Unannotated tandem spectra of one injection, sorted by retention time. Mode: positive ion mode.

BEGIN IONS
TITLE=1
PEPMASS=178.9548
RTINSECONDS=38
100.0753 31
101.0005 100
127.1423 4
158.9472 34
END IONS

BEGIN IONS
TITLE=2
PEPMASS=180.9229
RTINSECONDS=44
101.0024 100
101.2172 9
168.9299 27
END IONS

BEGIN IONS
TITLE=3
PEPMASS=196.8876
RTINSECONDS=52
107.0105 31
123.0044 36
124.1194 39
137.0683 29
138.9596 34
156.9630 36
174.9712 100
174.9899 28
180.9344 30
END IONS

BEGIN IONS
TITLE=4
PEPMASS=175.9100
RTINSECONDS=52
100.0711 44
102.9566 19
106.9981 54
116.0051 100
116.9103 47
134.9191 30
150.9626 36
156.9583 40
END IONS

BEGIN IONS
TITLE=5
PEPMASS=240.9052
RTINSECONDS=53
98.9790 39
101.9472 100
112.0170 49
132.9221 59
155.8977 22
161.9619 13
162.9715 34
165.0233 33
168.9867 38
169.0514 14
173.0259 74
180.9128 49
180.9851 31
236.1019 6
END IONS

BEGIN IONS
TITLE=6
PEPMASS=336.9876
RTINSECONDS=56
101.9537 35
111.9919 19
152.9643 32
173.9121 24
177.9776 31
179.9692 100
196.9652 26
197.9720 17
199.1471 17
215.9839 16
235.0910 34
240.8043 8
295.1879 26
END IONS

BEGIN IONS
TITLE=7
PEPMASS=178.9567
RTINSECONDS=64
99.4868 31
101.0035 100
128.0191 22
154.9405 24
END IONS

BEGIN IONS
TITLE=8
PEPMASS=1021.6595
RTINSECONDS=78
132.9865 51
141.9578 5
273.0310 12
617.8838 24
626.7910 28
647.7515 25
658.0853 37
727.4146 18
730.7573 23
755.6555 27
776.0783 30
943.9643 100
944.0226 47
944.9646 21
END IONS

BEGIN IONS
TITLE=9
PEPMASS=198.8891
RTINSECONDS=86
104.9270 29
120.9538 40
121.9473 33
134.9540 24
138.9507 100
139.9530 50
140.9591 30
152.9525 40
156.9586 23
170.9332 27
174.9755 82
182.0205 30
191.9009 47
192.8754 37
END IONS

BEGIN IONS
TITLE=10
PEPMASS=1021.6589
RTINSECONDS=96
107.9641 13
433.1432 26
584.7069 30
769.6180 24
868.0725 40
943.9927 100
945.0117 29
953.6013 10
END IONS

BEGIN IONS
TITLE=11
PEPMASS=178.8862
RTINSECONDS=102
101.0017 100
140.9568 35
END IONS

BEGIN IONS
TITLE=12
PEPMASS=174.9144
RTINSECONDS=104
128.0435 76
138.9478 100
156.0438 87
END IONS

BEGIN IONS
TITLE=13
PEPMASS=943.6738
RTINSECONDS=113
107.9515 100
163.1066 26
337.7138 84
398.9558 81
429.1423 58
497.8093 30
566.9260 67
587.7563 67
590.6405 70
643.7064 70
675.8289 49
818.2885 12
END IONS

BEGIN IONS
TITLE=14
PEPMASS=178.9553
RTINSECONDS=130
101.0033 100
158.9648 44
END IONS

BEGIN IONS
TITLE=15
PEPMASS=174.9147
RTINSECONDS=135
102.0318 49
116.9359 44
121.9384 58
128.0504 62
130.0399 48
134.9353 35
138.9481 100
138.9646 33
156.0444 49
156.9718 56
157.0207 18
169.9949 49
END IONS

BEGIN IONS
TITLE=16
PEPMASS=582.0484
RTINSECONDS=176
109.0461 100
203.0848 45
216.8596 28
236.0780 31
254.0619 39
301.9216 41
328.0946 30
342.0969 32
356.8653 28
430.0250 35
436.4335 35
438.1231 42
473.0187 36
496.2091 48
END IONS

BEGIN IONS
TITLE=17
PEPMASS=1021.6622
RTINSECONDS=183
148.9618 41
260.9315 36
585.3222 23
608.0396 23
720.6411 31
734.9662 33
735.6462 24
763.5168 29
826.6562 27
849.6285 56
901.8890 28
922.8030 22
943.9863 100
944.9881 52
END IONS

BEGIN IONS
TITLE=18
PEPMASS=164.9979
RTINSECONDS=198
119.0502 100
119.1939 5
148.0524 49
163.0407 37
END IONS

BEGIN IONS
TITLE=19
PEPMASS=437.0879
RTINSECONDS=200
112.0786 45
126.0876 48
145.1416 55
147.0444 49
164.0462 56
200.1437 96
218.0986 85
218.1251 51
248.0800 100
256.8425 48
276.0850 53
299.9369 51
314.1967 47
435.3705 62
END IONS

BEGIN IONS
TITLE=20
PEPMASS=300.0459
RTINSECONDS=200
130.0607 49
142.0649 38
144.0804 100
145.0792 36
145.9050 48
147.0347 53
214.9270 34
218.0663 35
239.0232 32
245.9217 49
256.0927 63
269.1035 38
271.1192 58
281.1017 30
END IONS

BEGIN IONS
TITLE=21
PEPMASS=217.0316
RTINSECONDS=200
101.0574 41
109.0463 44
113.0699 52
114.0786 39
120.9867 30
130.0660 100
132.0681 46
133.9249 32
146.0541 35
156.9762 28
189.0637 50
193.8194 34
197.0748 49
204.1074 50
END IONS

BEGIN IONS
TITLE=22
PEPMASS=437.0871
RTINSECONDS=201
113.0713 57
115.0891 83
126.0924 56
130.0658 57
162.0563 20
171.1136 29
200.1398 77
221.1084 30
238.1015 63
239.1071 38
248.0831 40
276.0825 100
277.0842 44
333.1454 33
END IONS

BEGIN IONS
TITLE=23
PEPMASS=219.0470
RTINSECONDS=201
102.0924 45
109.0463 48
120.9255 55
130.0655 51
133.1017 48
142.0650 47
145.1317 45
169.0703 45
183.0619 46
194.0689 52
207.0668 52
207.8810 55
214.0649 55
217.0894 100
END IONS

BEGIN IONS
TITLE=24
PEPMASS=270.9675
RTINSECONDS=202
112.9548 33
115.0573 39
127.0505 37
151.0515 34
157.0633 36
167.0551 41
168.0651 45
185.0650 32
195.0461 32
197.0218 35
223.0438 33
225.0545 100
241.0496 36
253.0420 30
END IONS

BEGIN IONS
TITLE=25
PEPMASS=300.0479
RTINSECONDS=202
98.1140 39
117.0612 52
130.0653 44
143.0734 52
144.0812 59
162.9443 44
175.0063 58
179.9645 44
194.9155 40
226.9606 46
256.0872 100
269.1194 41
271.1268 77
284.1097 43
END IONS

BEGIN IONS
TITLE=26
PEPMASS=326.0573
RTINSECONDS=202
117.0698 16
137.0687 17
142.0640 24
148.8115 16
156.0804 100
167.0757 17
170.0643 20
178.9620 14
197.1072 64
256.0998 65
269.1050 35
270.1062 24
271.1219 44
283.1288 20
END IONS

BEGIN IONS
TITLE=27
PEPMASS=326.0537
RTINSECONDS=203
107.1260 26
116.9771 29
130.0493 35
152.9133 27
155.0719 29
156.0794 85
157.0834 38
173.1051 32
184.0941 27
254.1046 30
256.0981 100
269.1013 32
271.1206 27
284.1232 30
END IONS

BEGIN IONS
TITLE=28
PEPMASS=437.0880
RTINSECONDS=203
100.0694 41
126.0893 68
131.0613 43
139.0845 41
171.1160 58
200.1376 41
201.1424 52
210.0530 43
221.1157 50
223.0793 41
238.1076 80
248.0868 47
274.7906 45
276.0805 100
END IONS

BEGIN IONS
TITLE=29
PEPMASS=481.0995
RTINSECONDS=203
105.0393 61
161.0797 56
170.9879 100
240.1907 55
251.1331 53
265.9842 59
332.0145 59
339.8830 45
388.8994 53
416.4242 76
448.4908 44
479.3340 76
END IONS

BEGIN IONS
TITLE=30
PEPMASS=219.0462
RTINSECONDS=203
109.0441 31
116.0597 33
120.9561 29
130.0630 100
133.0465 42
160.9155 40
176.1560 31
196.0729 37
197.0719 36
201.1581 40
202.0652 30
203.0283 37
204.0846 34
216.0807 42
END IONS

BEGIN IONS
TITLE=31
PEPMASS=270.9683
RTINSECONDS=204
97.9916 28
115.0536 38
120.9931 22
121.0281 42
139.0491 21
141.0708 37
168.0589 33
195.0539 21
197.0613 30
197.0912 21
213.0507 36
225.0551 100
241.0527 42
242.0539 58
END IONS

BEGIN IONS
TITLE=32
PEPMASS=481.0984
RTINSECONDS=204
209.9690 70
253.0604 100
260.9507 84
261.0760 67
282.9160 70
299.1819 12
299.8535 74
337.0923 56
374.0809 77
END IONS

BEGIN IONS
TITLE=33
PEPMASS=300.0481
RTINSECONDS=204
103.0375 22
117.0699 35
122.9692 25
132.9636 16
143.0722 23
144.0797 43
155.0568 22
157.0769 26
188.9812 24
227.0620 19
256.0922 100
257.1068 46
269.1057 32
271.1157 57
END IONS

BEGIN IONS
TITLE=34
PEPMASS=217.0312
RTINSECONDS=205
124.9902 86
147.0489 100
158.9144 60
END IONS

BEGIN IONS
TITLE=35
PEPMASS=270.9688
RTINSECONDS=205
105.0330 35
115.0555 68
115.1309 37
141.0666 63
153.0692 36
167.0585 37
169.0636 52
181.0668 43
189.0424 50
197.0581 57
204.8043 44
225.0540 100
226.0346 36
241.0502 67
END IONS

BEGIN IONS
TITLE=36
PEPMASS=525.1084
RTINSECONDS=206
144.0834 61
180.9319 57
254.9541 36
261.1212 54
293.3140 31
330.8365 52
336.1174 38
353.1453 100
361.0130 61
366.8525 8
437.1365 48
438.2274 54
493.0692 56
END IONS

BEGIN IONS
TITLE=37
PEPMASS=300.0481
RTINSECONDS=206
107.9556 26
118.0708 21
139.0093 29
143.0731 20
144.0810 54
154.0597 27
193.0799 23
206.0881 29
255.0875 26
256.0969 100
257.1059 23
269.1043 22
271.1181 22
279.1027 25
END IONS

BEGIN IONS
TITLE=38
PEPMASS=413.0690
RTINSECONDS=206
149.0055 45
174.9901 52
175.8729 38
198.1124 33
213.0953 43
235.8946 30
241.0860 40
242.0925 32
255.1003 40
255.8861 32
283.1048 43
326.1386 100
327.1292 53
363.2173 34
END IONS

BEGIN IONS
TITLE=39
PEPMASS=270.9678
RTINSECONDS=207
115.0562 87
141.0699 37
168.0570 33
181.0873 46
194.1074 39
195.0430 31
197.0577 34
198.0620 43
216.9389 44
225.0534 100
226.0586 65
241.0431 31
242.0448 33
256.0932 35
END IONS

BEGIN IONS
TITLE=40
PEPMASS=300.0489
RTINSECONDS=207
128.0641 43
129.0547 37
143.0795 38
143.8256 46
144.0825 100
151.9156 34
154.9974 28
157.0760 37
158.0726 43
181.0150 31
256.0981 72
257.1005 28
270.1353 28
271.1160 74
END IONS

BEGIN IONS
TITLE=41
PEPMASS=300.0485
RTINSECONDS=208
107.8853 19
119.0504 18
119.0743 18
127.0570 23
144.0816 100
145.0838 18
146.0843 18
157.0771 20
205.0095 21
255.0960 20
256.1005 98
257.1057 33
271.1167 26
292.1596 17
END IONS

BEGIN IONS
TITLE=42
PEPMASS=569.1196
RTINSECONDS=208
109.9604 72
133.9800 79
161.0138 100
167.1037 87
216.9535 55
237.0270 83
301.3616 62
305.1533 77
344.9576 81
347.0716 91
367.0317 62
385.9178 66
409.0004 62
486.9981 53
END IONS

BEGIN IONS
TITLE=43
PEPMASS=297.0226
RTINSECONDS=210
101.9496 24
130.0630 38
142.0673 18
143.0701 23
144.0805 100
157.0747 42
182.9348 19
194.9209 19
233.0363 19
243.8910 23
255.0948 20
256.1006 39
258.2511 19
271.1160 27
END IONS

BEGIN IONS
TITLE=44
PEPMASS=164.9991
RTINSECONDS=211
94.9793 22
103.0599 25
106.8976 28
119.0497 57
120.0536 29
120.9583 12
147.0445 100
END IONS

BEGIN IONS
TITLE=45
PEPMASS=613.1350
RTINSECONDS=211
127.1312 75
147.0468 94
174.0702 100
187.0195 60
201.0143 68
212.9330 70
317.0289 72
345.0321 94
352.1854 72
376.8816 60
405.0420 98
408.0115 64
448.1661 87
512.7117 70
END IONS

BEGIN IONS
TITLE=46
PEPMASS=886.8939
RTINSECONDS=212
158.1529 4
185.0406 11
271.0580 4
293.0463 7
309.0532 4
455.0913 100
455.2136 9
455.2815 5
456.0974 19
457.0879 8
471.0653 7
565.0814 4
663.4233 5
697.6516 5
END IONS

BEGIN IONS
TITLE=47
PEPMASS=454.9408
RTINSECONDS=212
98.0370 35
98.9753 77
127.0392 45
140.9946 35
173.9440 42
200.8589 45
201.0028 35
219.0062 58
271.0653 35
281.0143 36
293.0445 100
310.0053 47
327.0157 43
345.0275 45
END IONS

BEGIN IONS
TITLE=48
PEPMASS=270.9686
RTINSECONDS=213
115.0543 29
139.0532 23
141.0697 53
151.0556 23
152.0602 27
167.0502 19
169.0637 47
181.0666 21
197.0585 57
207.0453 23
225.0554 100
226.0575 21
241.0499 37
253.0482 20
END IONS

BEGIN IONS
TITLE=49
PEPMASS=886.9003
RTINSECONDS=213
127.0481 4
185.0415 10
237.0302 4
270.2565 4
293.0433 20
294.0414 5
296.1776 4
307.8435 4
455.0954 100
456.0952 26
471.0583 7
489.0598 4
565.0703 9
569.1608 4
END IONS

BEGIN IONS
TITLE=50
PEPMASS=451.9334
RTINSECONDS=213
124.9882 38
140.9834 43
161.0114 38
185.0426 43
197.0607 54
219.0135 63
245.0360 53
293.0370 48
294.0373 35
309.0141 36
310.0124 47
345.0222 36
353.1419 33
363.0370 100
END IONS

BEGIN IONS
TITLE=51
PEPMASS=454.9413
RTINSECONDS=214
126.9696 46
144.0716 37
152.0874 38
185.0366 51
247.0401 40
255.0814 40
293.0378 100
293.0756 37
294.0475 38
299.0273 43
309.0089 38
327.0133 36
345.0293 71
363.0472 80
END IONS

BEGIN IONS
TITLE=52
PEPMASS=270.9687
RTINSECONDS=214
141.0719 52
151.0533 99
153.0687 30
157.0689 31
161.9877 32
168.0588 41
169.0644 73
179.0520 45
181.0632 28
197.0609 63
225.0546 100
241.0478 87
242.0597 58
253.0484 62
END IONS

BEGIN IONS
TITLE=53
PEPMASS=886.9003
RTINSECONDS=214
112.0026 33
132.9821 26
133.0969 43
185.0372 34
455.0919 100
456.0916 37
458.0626 31
462.0411 26
472.8935 31
565.0792 30
580.9825 30
660.1049 37
701.9207 28
810.0036 33
END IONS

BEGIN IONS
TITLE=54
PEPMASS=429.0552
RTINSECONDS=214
103.0517 29
177.0525 26
187.0737 27
214.0640 29
229.0955 34
253.9352 23
255.0496 28
256.0136 24
257.0401 36
257.0825 100
323.2353 25
342.1274 26
347.1867 26
400.1376 30
END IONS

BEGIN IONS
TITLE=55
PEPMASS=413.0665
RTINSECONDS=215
114.0904 35
181.0604 28
195.1179 36
207.9666 32
241.0837 100
242.0942 28
255.0930 40
277.8803 34
283.1075 35
284.0889 35
285.1063 35
326.1356 96
328.1558 40
395.1921 40
END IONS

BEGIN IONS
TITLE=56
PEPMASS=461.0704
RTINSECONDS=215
114.0953 33
165.2077 34
225.1198 29
257.0804 100
257.1164 30
274.9354 35
289.1126 27
314.1396 27
342.1303 49
371.4219 34
374.1627 30
375.1518 33
429.1908 27
430.2006 46
END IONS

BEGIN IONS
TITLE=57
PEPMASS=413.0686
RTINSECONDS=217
110.9664 13
154.1805 11
197.0630 9
213.1073 14
230.9198 10
241.0847 100
242.0943 12
255.1032 14
272.8736 11
272.9291 12
301.1505 13
313.1982 12
326.1403 31
327.1347 10
END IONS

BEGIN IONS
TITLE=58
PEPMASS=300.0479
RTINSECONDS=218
130.0655 26
142.0631 22
144.0787 96
145.0870 20
154.0649 18
155.0608 16
157.0742 37
254.0973 19
255.0943 26
256.0978 100
257.0987 28
269.1131 36
271.1222 49
272.1223 21
END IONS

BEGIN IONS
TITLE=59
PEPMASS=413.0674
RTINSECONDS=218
98.0644 11
100.9930 12
133.9798 15
155.1458 11
175.9469 11
180.0813 11
212.8481 14
241.0848 100
242.0882 31
283.0950 13
326.1386 46
327.1509 15
354.8861 12
394.2189 12
END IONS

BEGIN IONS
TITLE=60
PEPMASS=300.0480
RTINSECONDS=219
127.0548 14
143.0686 19
144.0810 78
146.0636 10
156.0448 11
157.0765 38
204.9525 11
243.1484 11
254.0921 17
255.0946 21
256.1003 100
257.1012 24
269.1070 25
271.1208 46
END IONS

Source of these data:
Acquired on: maXis
Preparation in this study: Compounds diluted from 10 mM DMSO stock to 10 µM in methanol; Kinetex C18 column, 7 min water-acetonitrile gradient with 0.1% formic acid; maXis qTOF, positive ESI, data-dependent MS/MS.
Method: Bruker maXis qTOF, positive ESI, C18 reversed phase LC-MS/MS
Material: natural product library compound MLS001140705
Run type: standard
Study: NIH Natural Products Library
